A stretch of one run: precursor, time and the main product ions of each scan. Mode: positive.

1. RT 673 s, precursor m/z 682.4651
109.106 3
150.087 2
177.056 11
242.172 3
255.168 3
288.185 3
312.135 2
325.069 2
330.167 2
339.303 3
349.229 3
383.214 3
400.254 3
407.382 3
408.362 4
429.248 3
454.258 4
455.258 4
495.281 3
651.328 3
654.465 3
655.467 3
667.390 2
668.486 3
675.348 3
679.557 4
680.530 4
682.463 100

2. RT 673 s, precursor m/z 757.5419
146.124 8
176.070 9
193.133 9
241.241 8
268.106 8
337.132 8
348.248 9
389.202 9
448.287 8
454.255 8
459.391 8
495.312 8
574.521 12
639.403 10
659.373 9
686.417 11
712.383 14
713.419 8
722.374 9
725.346 8
725.907 17
753.522 11
754.939 16
755.522 15
755.562 16
755.795 8
755.960 8
757.545 100

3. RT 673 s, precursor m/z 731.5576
61.889 45
150.095 46
151.095 44
158.965 49
165.050 51
177.058 50
194.082 82
226.948 46
264.142 44
285.286 47
333.259 48
374.286 47
420.958 56
447.284 47
458.253 46
469.277 100
602.719 44
654.476 76
663.463 49
686.491 48
689.511 63
727.607 52
727.922 44
728.570 70
729.426 46
729.546 56
729.657 45
729.921 44

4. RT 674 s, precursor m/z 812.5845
231.174 3
285.246 5
313.275 3
467.377 3
469.276 7
519.288 4
589.483 8
747.502 100
748.501 46
749.502 12
769.484 8
770.465 3
809.543 3
810.468 3
812.581 22

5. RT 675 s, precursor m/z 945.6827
203.106 8
226.949 9
276.119 9
311.301 9
524.328 9
525.607 8
581.281 8
583.639 8
622.397 8
709.454 8
737.591 10
745.504 8
747.495 28
748.492 9
769.482 15
774.525 8
790.670 8
807.848 10
811.513 8
837.671 8
865.567 8
905.452 19
906.478 8
907.509 9
942.640 8
943.548 18
943.682 14
945.682 100

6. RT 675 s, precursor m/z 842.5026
103.036 9
117.092 10
134.037 11
137.131 9
226.950 11
227.950 10
284.248 12
293.929 9
412.911 10
442.259 10
495.292 15
512.764 9
519.287 9
520.300 10
614.482 9
647.674 10
703.882 10
772.552 10
773.513 100
773.715 10
774.431 12
774.523 57
775.524 11
813.464 9
838.572 12
839.576 19
839.735 10
840.629 12

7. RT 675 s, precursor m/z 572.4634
97.112 7
185.131 9
209.092 7
238.110 9
262.113 9
264.060 7
264.260 14
272.240 7
276.119 12
282.201 7
282.278 7
283.175 8
289.205 7
309.916 7
318.215 7
327.315 8
425.424 7
499.413 7
536.510 8
551.349 10
557.422 8
564.054 10
569.190 8
569.327 8
569.362 10
569.469 13
570.291 7
572.466 100

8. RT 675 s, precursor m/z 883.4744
146.119 7
226.950 8
239.087 7
247.165 6
333.164 7
394.200 7
447.286 6
457.187 6
469.272 11
469.340 6
515.241 8
519.286 11
520.294 14
526.351 6
630.387 6
667.322 6
746.069 7
747.502 100
748.508 78
749.510 19
750.516 14
817.517 6
821.522 6
837.815 6
839.521 7
843.505 6
880.574 7
881.601 10

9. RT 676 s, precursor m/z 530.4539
147.052 5
163.049 7
163.151 7
196.169 4
196.208 5
210.205 4
226.951 5
231.208 6
253.152 26
254.159 9
254.202 6
264.277 5
283.289 5
315.184 4
400.242 4
432.519 5
437.463 5
446.413 5
474.213 4
500.584 5
510.487 5
514.484 5
515.341 4
527.375 4
527.525 5
528.453 7
528.552 11
530.453 100

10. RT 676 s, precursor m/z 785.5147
97.033 8
98.061 10
115.038 11
147.124 9
198.117 8
207.212 8
225.215 9
226.147 10
299.261 9
313.277 11
314.304 9
349.352 8
394.189 8
477.217 7
483.296 10
497.308 36
498.342 7
543.301 12
715.873 8
747.876 8
754.925 8
781.541 15
782.172 8
782.348 12
782.525 10
782.944 8
783.202 17
785.513 100

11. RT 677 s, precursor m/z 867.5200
202.164 5
203.155 5
243.078 5
281.064 5
299.205 5
303.229 5
357.219 5
391.322 5
487.347 5
499.331 6
519.301 8
521.313 17
522.308 7
533.260 6
593.259 6
728.717 5
735.500 6
761.036 5
797.494 5
797.529 7
799.531 100
800.538 70
801.547 17
821.524 9
835.462 6
863.550 6
863.612 6
865.533 7

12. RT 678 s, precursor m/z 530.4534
147.124 10
165.071 8
166.840 9
180.177 8
203.172 8
207.175 7
249.135 9
253.158 24
254.157 9
263.162 9
268.230 9
284.297 7
285.300 8
291.190 8
302.782 8
337.282 11
339.846 8
469.803 9
494.471 8
510.477 51
511.493 21
527.321 8
527.399 9
527.441 8
528.440 9
528.501 13
528.634 11
530.454 100

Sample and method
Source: Cyanobacteria
Instrument: maXis
Preparation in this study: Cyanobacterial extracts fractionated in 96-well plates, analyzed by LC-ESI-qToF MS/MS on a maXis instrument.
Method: LC-ESI-qToF MS/MS, maXis
Study: Cyanobacteria
